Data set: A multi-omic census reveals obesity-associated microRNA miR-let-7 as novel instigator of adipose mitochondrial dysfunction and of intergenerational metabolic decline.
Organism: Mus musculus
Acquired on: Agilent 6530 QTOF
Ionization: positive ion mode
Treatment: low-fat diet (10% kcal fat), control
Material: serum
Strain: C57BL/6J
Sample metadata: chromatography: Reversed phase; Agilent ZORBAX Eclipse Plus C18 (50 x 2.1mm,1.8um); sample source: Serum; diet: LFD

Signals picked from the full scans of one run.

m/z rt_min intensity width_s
266.075 1.13 8.0e3 3
112.051 1.13 7.6e3 2
203.140 1.14 5.1e3 2
178.993 1.16 1.3e4 3
364.065 1.16 1.2e4 4
386.046 1.16 9.0e3 5
200.975 1.16 4.9e3 3
132.987 1.17 1.1e4 3
160.134 1.17 4.4e5 3
142.942 1.19 4.8e3 19
118.087 1.21 1.3e6 3
72.082 1.21 3.3e5 3
162.051 1.21 1.0e4 3
171.074 1.21 1.1e4 4
149.093 1.21 1.0e4 4
140.068 1.21 5.5e3 3
148.096 1.22 1.3e4 3
130.086 1.22 3.0e4 3
267.059 1.23 4.9e3 5
190.994 1.24 4.7e3 5
134.081 1.25 3.8e4 4
162.112 1.25 2.1e4 7
156.063 1.25 8.0e4 4
133.062 1.25 2.0e4 4
115.050 1.25 7.9e3 4
155.043 1.26 2.5e4 4
280.140 1.27 2.6e4 4
262.129 1.27 7.0e3 4
250.081 1.27 4.8e3 3
112.051 1.27 1.8e4 3
455.189 1.27 1.6e4 2
302.121 1.27 8.3e3 4
139.050 1.28 1.2e4 2
196.097 1.28 9.9e3 2
228.099 1.28 7.1e3 2
211.070 1.29 6.5e3 4
150.055 1.30 4.7e3 2
168.066 1.30 1.1e4 2
192.159 1.31 1.5e4 2
204.124 1.33 1.1e6 2
123.081 1.33 1.4e4 1
407.239 1.33 1.1e4 1
403.011 1.33 5.7e3 3
85.029 1.33 4.5e3 3
169.036 1.34 1.4e5 2
381.029 1.34 8.3e3 2
213.000 1.34 7.5e3 2
191.018 1.34 7.2e3 2
145.050 1.34 6.5e3 3
549.056 1.34 4.2e3 2
253.045 1.35 1.4e4 2
248.977 1.35 4.6e3 3
308.033 1.35 1.6e4 1
330.016 1.35 1.5e4 2
308.085 1.35 6.2e3 2
275.028 1.35 4.2e3 2
182.043 1.36 8.8e3 2
556.138 1.36 8.0e3 2
278.574 1.37 1.0e4 2
135.004 1.37 1.7e4 3
150.059 1.38 5.9e5 2
133.032 1.38 6.5e4 2
104.054 1.38 3.9e4 2
113.022 1.38 1.3e4 3
56.050 1.38 1.0e4 2
194.023 1.38 7.4e3 2
104.105 1.38 6.6e3 4
102.055 1.38 6.3e3 2
205.029 1.38 1.2e4 3
91.039 1.38 6.6e3 3
172.040 1.38 5.4e3 2
184.058 1.40 3.1e4 2
162.076 1.40 1.6e4 2
116.071 1.40 1.4e4 2
144.066 1.40 6.6e3 2
451.006 1.41 5.7e3 4
147.110 1.41 4.9e3 24
215.017 1.41 3.1e5 3
229.155 1.41 8.0e4 2
129.019 1.41 1.6e4 3
409.020 1.41 1.5e4 3
193.035 1.41 8.5e3 3
147.029 1.41 6.9e3 3
643.033 1.41 5.2e3 3
274.093 1.41 4.2e3 3
210.061 1.42 2.4e4 3
236.999 1.42 2.2e4 4
230.991 1.42 1.8e4 3
175.023 1.42 1.4e4 2
429.025 1.42 1.3e4 3
224.149 1.42 1.2e4 2
438.981 1.42 9.2e3 3
314.087 1.42 8.5e3 3
407.040 1.42 6.7e3 2
312.112 1.42 1.9e4 2
132.077 1.42 1.6e4 4
106.086 1.42 1.0e4 25
287.980 1.42 8.2e3 3
437.975 1.42 4.3e3 3
307.025 1.43 5.3e3 4
162.112 1.44 8.6e3 7
290.135 1.45 8.3e3 3
126.055 1.45 5.5e3 2
148.096 1.45 5.2e3 2
170.080 1.45 4.7e3 3
129.052 1.46 1.0e4 2
135.003 1.46 9.3e3 3
218.140 1.46 4.3e3 2
385.130 1.47 6.4e3 2
248.150 1.48 3.4e4 2
657.123 1.48 4.9e3 3
307.085 1.48 2.1e5 3
613.160 1.48 2.1e5 2
635.141 1.48 3.3e4 3
667.077 1.48 6.2e3 3
202.119 1.49 9.7e3 7
484.117 1.49 6.0e3 2
262.128 1.50 1.4e4 2
152.032 1.51 1.1e4 3
84.045 1.51 6.9e3 3
130.050 1.52 1.9e5 3
259.093 1.52 1.4e4 2
140.068 1.54 5.1e3 9
154.048 1.57 9.5e3 3
132.073 1.57 6.8e3 3
114.065 1.58 6.1e3 19
113.035 1.61 3.3e4 3
245.077 1.61 1.9e4 3
267.059 1.61 5.6e3 3
87.045 1.62 6.1e3 3
190.072 1.62 4.2e3 2
248.150 1.63 2.6e4 3
344.134 1.63 5.0e3 4
204.130 1.65 3.0e4 3
361.137 1.65 5.8e3 3
339.156 1.66 1.4e5 4
261.145 1.68 1.2e4 2
182.082 1.69 7.7e5 3
165.055 1.69 8.8e4 3
136.076 1.69 6.8e4 3
123.044 1.69 2.0e4 2
119.050 1.69 8.9e3 3
204.063 1.69 7.9e3 3
147.045 1.69 6.5e3 3
248.150 1.72 5.2e4 3
143.036 1.73 5.8e3 18
121.051 1.74 1.0e5 171
158.003 1.75 6.0e3 15
100.076 1.77 7.5e3 17
132.102 1.81 1.5e6 3
86.097 1.81 3.2e5 3
174.124 1.81 5.3e3 3
162.998 1.82 7.0e3 4
261.020 1.82 5.6e3 3
101.024 1.83 1.8e4 3
213.980 1.83 1.2e4 4
275.008 1.83 5.3e3 3
279.029 1.83 6.4e3 4
339.156 1.86 9.8e4 3
147.077 1.86 7.3e3 3
169.058 1.86 5.9e3 3
245.161 1.86 4.4e3 3
294.155 1.88 2.3e4 4
100.076 1.88 7.3e3 7
276.144 1.88 5.1e3 4
136.062 1.89 2.3e4 3
268.105 1.90 2.8e5 3
290.087 1.90 4.9e3 3
87.044 1.91 1.3e4 3
233.060 1.91 1.0e4 3
149.019 1.91 8.1e3 3
337.109 1.91 5.1e3 2
154.084 1.97 4.3e3 3
132.102 1.97 2.1e6 4
86.097 1.97 3.7e5 4
276.144 2.05 6.4e3 10
294.155 2.05 2.3e4 6
319.054 2.08 9.9e3 3
252.145 2.08 5.0e3 3
297.071 2.09 2.3e4 3
275.090 2.09 2.1e4 3
152.057 2.11 7.5e3 3
306.081 2.11 5.3e3 4
284.100 2.12 1.8e4 3
175.047 2.12 8.7e3 3
137.046 2.15 7.9e3 4
291.070 2.15 7.8e3 4
106.086 2.22 6.3e3 9
218.139 2.26 1.7e5 3
229.155 2.32 5.3e3 3
135.101 2.32 5.2e3 3
348.177 2.33 7.9e4 3
140.068 2.38 4.5e3 14
189.103 2.44 9.2e3 3
294.017 2.49 8.8e3 3
268.175 2.51 6.9e3 3
258.095 2.53 5.4e3 3
187.058 2.54 2.0e4 3
165.076 2.54 1.0e4 3
182.103 2.54 9.5e3 2
168.123 2.55 2.4e4 3
89.060 2.55 7.6e3 3
173.079 2.56 1.4e5 4
151.097 2.56 7.6e4 3
189.052 2.56 7.8e3 4
262.165 2.57 1.1e4 4
125.986 2.63 4.8e3 96
102.014 2.67 4.4e3 83
118.086 2.70 8.0e3 34
415.118 2.70 7.0e3 9
84.081 2.70 5.1e3 4
43.055 2.70 4.9e3 4
160.076 2.71 2.0e5 4
353.197 2.71 1.3e4 4
177.103 2.72 1.8e5 4
182.985 2.85 8.6e3 103
339.155 2.91 7.7e3 13
122.094 2.95 6.4e3 5
106.086 3.02 4.8e3 45
143.037 3.03 7.0e3 121
141.959 3.04 1.6e4 105
189.103 3.12 1.2e4 3
247.129 3.28 1.9e4 4
209.092 3.36 1.0e4 4
279.101 3.40 7.9e3 3
233.100 3.41 5.4e3 5
158.003 3.42 8.7e3 116
505.225 3.45 5.1e3 3
166.087 3.49 1.6e6 3
120.081 3.49 3.2e5 3
121.080 3.49 4.1e4 3
103.055 3.49 2.4e4 3
131.049 3.49 1.5e4 3
149.060 3.49 9.5e3 3
77.039 3.49 9.2e3 3
107.049 3.49 9.1e3 3
146.081 3.57 4.9e4 3
76.040 3.57 2.0e4 3
168.066 3.57 4.6e3 2
406.712 3.58 9.0e4 2
319.116 3.58 7.5e4 2
341.097 3.58 4.4e4 2
812.413 3.58 2.0e4 2
363.079 3.58 1.8e4 2
127.050 3.58 1.8e4 2
357.069 3.58 6.7e3 2
328.139 3.58 6.4e3 8
397.707 3.58 4.8e3 2
140.068 3.60 4.8e3 13
333.095 3.61 5.0e3 2
296.170 3.61 7.6e3 2
318.151 3.61 4.3e3 2
308.033 3.62 7.1e4 2
330.015 3.62 1.6e4 2
198.074 3.62 5.1e3 3
178.123 3.65 5.8e3 10
387.710 3.66 6.5e3 2
290.160 3.66 6.1e3 2
231.085 3.67 1.5e4 2
312.200 3.67 7.5e3 2
311.124 3.69 1.8e4 2
201.074 3.71 5.9e3 2
89.507 3.71 7.5e3 31
302.122 3.75 1.9e4 1
280.140 3.75 4.4e3 1
191.082 3.75 5.6e3 1
384.115 3.76 1.3e4 2
216.088 3.76 4.3e3 2
217.106 3.77 4.0e5 2
195.123 3.77 2.9e5 2
212.150 3.77 3.2e4 2
233.080 3.77 1.5e4 3
133.086 3.77 4.5e3 2
220.119 3.78 3.6e4 2
231.085 3.79 1.2e5 2
209.103 3.79 7.4e4 2
226.130 3.79 1.6e4 2
461.160 3.79 9.7e3 2
713.222 3.79 4.6e3 1
483.143 3.79 8.1e3 2
178.053 3.79 7.1e3 2
247.058 3.79 6.1e3 2
363.142 3.80 7.3e4 2
385.124 3.80 3.2e4 2
401.094 3.80 4.3e3 2
253.066 3.81 1.5e4 2
407.108 3.81 5.9e3 2
520.275 3.82 8.2e4 2
1039.540 3.82 6.1e3 2
340.196 3.82 4.5e3 2
531.267 3.82 5.0e3 2
377.121 3.83 4.7e3 2
232.155 3.83 6.4e4 2
368.095 3.87 1.2e4 2
232.155 3.89 3.8e5 2
254.137 3.89 5.8e3 4
922.010 3.91 4.5e4 159
100.076 3.91 8.1e4 11
122.056 3.91 1.3e4 29
521.223 3.92 1.3e4 2
407.168 3.93 7.7e4 2
429.150 3.93 3.7e4 2
140.068 3.93 5.3e3 4
346.148 3.94 1.5e4 2
618.308 3.95 1.4e4 2
275.111 3.95 1.1e4 2
324.165 3.95 4.4e3 2
187.087 3.95 1.8e4 2
367.150 3.95 1.7e4 3
288.191 3.95 9.1e3 2
304.175 3.97 7.1e3 2
239.150 3.98 3.3e5 2
277.105 3.98 2.5e4 2
261.132 3.98 4.1e5 2
256.176 3.98 1.5e5 2
245.100 4.00 5.8e3 2
275.111 4.01 2.1e5 2
253.129 4.01 7.1e4 2
270.155 4.01 6.1e4 2
549.213 4.01 9.5e3 1
527.925 4.01 4.7e3 2
291.084 4.02 2.4e4 2
297.092 4.02 1.2e4 2
653.633 4.02 6.2e3 2
790.883 4.02 4.6e3 2
457.217 4.02 1.3e4 2
667.195 4.02 4.4e3 2
205.098 4.03 1.6e6 2
188.071 4.03 5.4e5 2
451.194 4.03 5.1e4 2
409.187 4.03 3.5e4 2
146.060 4.03 2.7e4 2
159.092 4.03 2.1e4 2
132.082 4.03 1.7e4 2
144.081 4.03 1.5e4 2
227.080 4.03 1.1e4 2
130.065 4.03 1.1e4 2
143.072 4.03 1.0e4 2
243.054 4.03 9.7e3 2
495.159 4.03 8.4e3 1
118.069 4.03 8.3e3 1
979.945 4.03 5.8e3 2
170.061 4.03 5.1e3 2
117.060 4.03 4.6e3 2
142.065 4.03 4.5e3 2
473.176 4.03 7.4e4 2
489.149 4.03 8.8e3 2
898.920 4.04 1.8e5 2
925.880 4.04 7.2e3 2
917.894 4.04 4.2e3 2
599.617 4.04 1.9e5 2
909.911 4.04 1.1e4 2
289.090 4.05 8.4e3 1
617.589 4.05 4.6e3 2
463.694 4.05 4.3e3 2
457.758 4.07 7.3e3 2
465.175 4.07 5.1e3 2
914.505 4.07 4.5e3 2
565.933 4.07 1.2e4 2
848.392 4.07 6.1e3 2
261.144 4.08 6.8e4 2
390.174 4.08 5.7e3 2
344.211 4.09 5.5e3 2
849.345 4.09 2.1e4 2
889.322 4.09 1.4e4 2
900.316 4.09 7.7e3 2
367.150 4.10 1.4e4 2
495.220 4.11 4.8e4 2
517.203 4.11 3.6e4 2
539.183 4.11 4.4e3 2
512.247 4.11 4.4e3 2
300.203 4.11 2.7e5 2
305.158 4.11 2.2e5 2
283.176 4.11 1.4e5 2
321.132 4.11 1.8e4 2
318.168 4.11 1.0e4 2
476.749 4.12 6.6e3 2
218.079 4.13 4.6e3 2
196.097 4.14 4.9e3 2
190.051 4.14 5.6e3 2
319.137 4.15 1.8e5 2
314.182 4.15 1.3e5 2
297.155 4.15 4.4e4 2
335.110 4.15 1.6e4 2
341.118 4.15 1.4e4 3
407.160 4.16 7.1e3 2
289.125 4.16 8.7e3 2
559.293 4.16 5.9e3 3
89.507 4.17 6.4e3 11
559.493 4.17 4.8e3 3
209.139 4.18 6.5e3 2
231.121 4.18 6.0e3 2
577.200 4.18 4.5e3 2
539.246 4.19 4.5e4 2
561.228 4.19 3.8e4 2
295.129 4.19 2.3e4 2
556.273 4.19 1.9e4 2
158.085 4.19 4.7e3 2
210.113 4.21 1.2e4 2
232.096 4.21 1.1e4 1
